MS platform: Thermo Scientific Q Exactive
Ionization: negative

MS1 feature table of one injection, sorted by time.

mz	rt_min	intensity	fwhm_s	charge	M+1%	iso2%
317.117	12.46	1.5e5	19	-	-	-
75.063	12.46	1.4e5	22	-	-	-
185.113	12.46	1.3e5	15	-	-	-
116.034	12.46	1.2e5	10	-	-	-
138.056	12.46	1.2e5	8	-	-	-
378.909	12.46	1.1e5	28	-	-	-
222.059	12.46	1.1e5	24	-	-	-
124.052	12.46	8.8e4	18	-	-	-
89.991	12.46	8.6e4	15	-	-	-
124.054	12.46	5.5e4	17	-	-	-
71.032	12.46	4.5e4	12	-	-	-
479.259	12.49	3.9e5	29	-	-	-
152.046	12.49	2.1e5	25	-	-	-
564.224	12.49	1.6e5	25	-	-	-
343.065	12.49	1.1e5	19	-	-	-
92.041	12.49	1.1e5	6	-	-	-
166.026	12.49	8.5e4	7	-	-	-
138.067	12.49	7.2e4	25	-	-	-
265.075	12.49	5.5e4	51	-	-	-
567.233	12.49	5.0e4	14	-	-	-
74.030	12.49	4.5e4	11	-	-	-
243.082	12.51	1.6e5	25	-	-	-
185.102	12.51	1.3e5	22	-	-	-
74.015	12.51	9.5e4	27	-	-	-
149.024	12.51	9.5e4	146	-	-	-
108.029	12.51	9.3e4	28	-	-	-
563.230	12.51	5.8e4	14	-	-	-
331.182	12.51	5.3e4	24	-	-	-
137.035	12.51	4.6e4	37	-	-	-
220.949	12.53	4.0e5	10	-	-	-
245.221	12.53	3.9e5	8	-	-	-
74.003	12.53	3.7e5	7	-	-	-
74.044	12.53	3.0e5	8	-	-	-
212.068	12.53	3.0e5	28	-	-	-
118.000	12.53	2.6e5	7	-	-	-
118.082	12.53	2.2e5	8	-	-	-
105.004	12.53	2.0e5	6	-	-	-
105.072	12.53	1.6e5	8	-	-	-
148.997	12.53	1.3e5	4	-	-	-
137.027	12.53	1.1e5	21	-	-	-
